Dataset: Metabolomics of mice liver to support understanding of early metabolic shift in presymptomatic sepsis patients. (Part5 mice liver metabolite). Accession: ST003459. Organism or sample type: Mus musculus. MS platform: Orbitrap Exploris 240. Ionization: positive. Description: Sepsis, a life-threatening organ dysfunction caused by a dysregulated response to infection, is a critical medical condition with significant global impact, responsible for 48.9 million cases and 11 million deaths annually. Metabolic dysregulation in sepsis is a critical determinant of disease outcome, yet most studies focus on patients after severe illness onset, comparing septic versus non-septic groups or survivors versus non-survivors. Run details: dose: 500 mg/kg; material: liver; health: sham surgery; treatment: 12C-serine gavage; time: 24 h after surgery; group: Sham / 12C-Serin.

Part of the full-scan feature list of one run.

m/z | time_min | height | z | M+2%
185.117 | 9.68 | 9.3e5 | - | -
231.159 | 9.68 | 8.0e5 | - | -
496.306 | 9.68 | 2.6e5 | - | -
227.164 | 9.68 | 2.4e5 | - | -
139.112 | 9.68 | 2.0e5 | - | -
199.133 | 9.68 | 1.6e5 | - | -
557.414 | 9.68 | 1.5e5 | - | -
672.411 | 9.71 | 1.0e6 | 1 | -
593.944 | 9.71 | 1.8e5 | - | -
441.330 | 9.72 | 1.6e5 | - | -
628.385 | 9.73 | 8.8e5 | 1 | -
318.264 | 9.73 | 7.3e5 | - | -
584.358 | 9.73 | 5.2e5 | 1 | -
325.178 | 9.73 | 3.0e5 | - | -
177.112 | 9.73 | 1.7e5 | - | -
372.347 | 9.74 | 3.7e5 | - | -
540.332 | 9.74 | 3.5e5 | 1 | -
394.329 | 9.74 | 2.3e5 | - | -
444.362 | 9.75 | 4.2e5 | - | -
267.268 | 9.77 | 1.3e5 | - | -
343.295 | 9.78 | 2.1e5 | - | -
267.194 | 9.79 | 1.7e5 | - | -
406.121 | 9.81 | 2.7e5 | - | -
535.400 | 9.81 | 1.3e5 | - | -
227.201 | 9.82 | 2.5e5 | - | -
209.190 | 9.82 | 1.5e5 | - | -
214.216 | 9.86 | 2.4e5 | - | -
383.141 | 9.86 | 1.5e5 | - | -
571.429 | 9.88 | 2.3e5 | 2 | -
301.238 | 9.88 | 1.8e5 | - | -
494.325 | 9.89 | 1.8e5 | - | -
343.332 | 9.90 | 6.5e5 | 1 | -
115.039 | 9.91 | 1.4e5 | - | -
289.237 | 9.93 | 1.7e5 | - | -
311.219 | 9.93 | 1.3e5 | - | -
276.290 | 9.94 | 1.4e5 | - | -
412.378 | 9.95 | 1.6e5 | - | -
243.195 | 9.95 | 1.5e5 | - | -
285.242 | 9.96 | 3.2e5 | - | -
329.211 | 9.96 | 2.0e5 | - | -
570.422 | 9.97 | 1.5e5 | - | -
590.322 | 9.98 | 4.3e5 | 1 | -
223.064 | 9.98 | 2.6e5 | - | -
526.395 | 9.98 | 1.8e5 | - | -
480.157 | 9.99 | 4.8e5 | 1 | -
371.101 | 9.99 | 4.4e5 | - | -
445.120 | 9.99 | 3.8e5 | 1 | -
297.083 | 9.99 | 3.6e5 | - | -
167.055 | 9.99 | 1.6e5 | - | -
482.369 | 9.99 | 1.3e5 | - | -
566.322 | 10.02 | 1.0e6 | 1 | -
358.241 | 10.02 | 1.5e5 | - | -
353.230 | 10.05 | 4.1e5 | - | -
294.240 | 10.05 | 3.5e5 | - | -
549.416 | 10.05 | 2.9e5 | 2 | -
687.244 | 10.05 | 2.4e5 | - | -
332.251 | 10.05 | 2.3e5 | - | -
367.251 | 10.05 | 2.0e5 | - | -
400.342 | 10.05 | 1.4e5 | - | -
272.258 | 10.06 | 1.4e6 | 1 | -
502.293 | 10.06 | 2.5e5 | - | -
87.079 | 10.11 | 6.6e5 | - | -
360.362 | 10.14 | 1.8e5 | - | -
228.232 | 10.15 | 9.9e5 | 1 | -
250.214 | 10.15 | 1.6e5 | - | -
321.240 | 10.17 | 1.5e5 | - | -
503.822 | 10.19 | 1.0e6 | - | -
299.258 | 10.19 | 7.3e5 | 1 | -
471.796 | 10.19 | 5.6e5 | - | -
470.812 | 10.19 | 4.2e5 | - | -
294.920 | 10.19 | 3.7e5 | - | -
521.773 | 10.19 | 2.1e5 | - | -
502.839 | 10.19 | 1.3e5 | - | -
313.274 | 10.20 | 5.3e5 | 1 | -
303.289 | 10.23 | 1.3e5 | - | -
320.316 | 10.24 | 1.6e5 | - | -
261.242 | 10.25 | 5.8e5 | - | -
568.340 | 10.26 | 6.4e5 | 1 | -
363.172 | 10.29 | 7.5e5 | 1 | -
385.154 | 10.29 | 4.0e5 | - | -
326.269 | 10.29 | 1.7e5 | - | -
311.295 | 10.29 | 1.6e5 | - | -
194.115 | 10.30 | 4.1e5 | - | -
283.263 | 10.30 | 4.0e5 | - | -
325.235 | 10.30 | 1.9e5 | - | -
305.269 | 10.30 | 1.4e5 | - | -
352.246 | 10.30 | 1.2e5 | - | -
370.295 | 10.33 | 2.5e5 | - | -
544.340 | 10.34 | 7.3e5 | 1 | -
527.403 | 10.34 | 2.0e5 | - | -
414.321 | 10.36 | 1.4e5 | - | -
760.464 | 10.37 | 1.3e5 | - | -
520.340 | 10.40 | 1.2e6 | 1 | -
570.356 | 10.40 | 3.1e5 | 1 | -
364.342 | 10.44 | 4.4e5 | - | -
471.236 | 10.44 | 3.9e5 | 1 | -
444.299 | 10.44 | 2.9e5 | - | -
487.210 | 10.44 | 1.8e5 | - | -
449.255 | 10.45 | 2.0e5 | - | -
371.101 | 10.46 | 4.1e5 | 1 | -
503.822 | 10.47 | 1.1e6 | - | -
294.920 | 10.47 | 9.2e5 | - | -
471.796 | 10.47 | 6.0e5 | - | -
228.232 | 10.51 | 3.8e5 | - | -
732.547 | 10.52 | 1.9e5 | 1 | -
688.521 | 10.53 | 3.3e5 | - | -
314.269 | 10.53 | 1.6e5 | - | -
505.390 | 10.55 | 1.5e5 | - | -
645.498 | 10.56 | 1.6e5 | - | -
279.232 | 10.56 | 1.4e5 | - | -
488.325 | 10.58 | 8.1e5 | 1 | -
408.369 | 10.58 | 5.2e5 | 1 | -
515.263 | 10.58 | 2.5e5 | - | -
493.281 | 10.58 | 2.2e5 | - | -
601.471 | 10.58 | 1.9e5 | - | -
503.822 | 10.59 | 1.5e6 | - | -
471.796 | 10.59 | 8.3e5 | - | -
379.238 | 10.59 | 7.3e5 | 1 | -
470.812 | 10.59 | 6.0e5 | - | -
294.920 | 10.59 | 5.0e5 | - | -
362.211 | 10.59 | 2.7e5 | 1 | -
384.193 | 10.59 | 1.8e5 | - | -
556.442 | 10.61 | 6.5e5 | - | -
250.086 | 10.61 | 4.2e5 | 1 | -
512.416 | 10.62 | 5.8e5 | - | -
189.112 | 10.63 | 1.3e5 | - | -
503.822 | 10.64 | 1.4e6 | - | -
470.812 | 10.64 | 5.8e5 | - | -
483.816 | 10.64 | 5.6e5 | - | -
507.793 | 10.64 | 2.9e5 | - | -
469.393 | 10.64 | 1.5e5 | - | -
303.253 | 10.65 | 9.6e5 | 1 | -
172.133 | 10.65 | 9.1e5 | - | -
285.242 | 10.65 | 7.9e5 | 1 | -
194.115 | 10.65 | 6.4e5 | - | -
188.128 | 10.65 | 2.8e5 | - | -
341.209 | 10.65 | 2.3e5 | - | -
173.117 | 10.65 | 2.2e5 | - | -
352.246 | 10.65 | 1.5e5 | - | -
320.279 | 10.65 | 1.3e5 | - | -
424.363 | 10.67 | 3.2e5 | - | -
380.337 | 10.67 | 1.4e5 | - | -
749.965 | 10.67 | 1.3e5 | - | -
452.395 | 10.69 | 6.1e5 | 1 | -
727.451 | 10.69 | 2.1e5 | 2 | -
532.352 | 10.70 | 6.3e5 | 1 | -
261.221 | 10.70 | 1.6e5 | - | -
503.822 | 10.74 | 8.7e5 | - | -
294.920 | 10.74 | 4.7e5 | - | -
470.812 | 10.74 | 3.9e5 | - | -
705.437 | 10.74 | 3.0e5 | 2 | -
401.337 | 10.74 | 1.8e5 | - | -
683.424 | 10.75 | 4.1e5 | 2 | -
644.495 | 10.76 | 4.3e5 | - | -
600.468 | 10.78 | 4.9e5 | - | -
661.411 | 10.78 | 4.6e5 | 2 | -
570.356 | 10.78 | 1.5e5 | - | -
557.445 | 10.80 | 1.9e5 | - | -
639.398 | 10.81 | 6.6e5 | 2 | -
513.419 | 10.81 | 1.9e5 | - | -
496.421 | 10.82 | 6.6e5 | 1 | -
368.425 | 10.82 | 3.3e5 | - | -
576.378 | 10.82 | 2.9e5 | - | -
617.385 | 10.85 | 7.3e5 | 2 | -
468.390 | 10.86 | 5.1e5 | - | -
595.372 | 10.88 | 8.6e5 | 2 | -
463.343 | 10.88 | 1.7e5 | - | -
281.247 | 10.88 | 1.4e5 | - | -
665.461 | 10.88 | 1.3e5 | - | -
336.326 | 10.89 | 3.2e5 | - | -
672.490 | 10.89 | 1.9e5 | - | -
573.359 | 10.91 | 9.5e5 | 2 | -
441.330 | 10.92 | 2.1e5 | 2 | -
540.447 | 10.93 | 3.9e5 | 1 | -
628.463 | 10.93 | 2.2e5 | - | -
620.404 | 10.93 | 2.1e5 | - | -
551.346 | 10.94 | 9.0e5 | 2 | -
471.796 | 10.96 | 1.1e6 | - | -
294.920 | 10.96 | 9.3e5 | - | -
470.812 | 10.96 | 8.4e5 | - | -
399.359 | 10.96 | 4.9e5 | 1 | -
507.794 | 10.96 | 2.9e5 | - | -
521.773 | 10.96 | 2.6e5 | - | -
584.438 | 10.98 | 2.6e5 | - | -
776.573 | 10.98 | 2.0e5 | 1 | -
529.332 | 10.99 | 7.8e5 | 2 | -
732.547 | 11.00 | 3.7e5 | 1 | -
584.472 | 11.01 | 1.9e5 | - | -
507.319 | 11.02 | 6.4e5 | 2 | -
688.521 | 11.02 | 4.9e5 | 1 | -
253.214 | 11.03 | 7.3e5 | 1 | -
255.232 | 11.03 | 4.0e5 | 1 | -
237.221 | 11.03 | 1.7e5 | - | -
644.495 | 11.05 | 6.9e5 | 1 | -
485.306 | 11.05 | 3.7e5 | 1 | -
952.578 | 11.06 | 2.3e5 | 1 | -
496.385 | 11.06 | 2.2e5 | - | -
716.517 | 11.06 | 1.4e5 | - | -
600.468 | 11.09 | 8.0e5 | 1 | -
908.552 | 11.09 | 3.1e5 | 1 | -
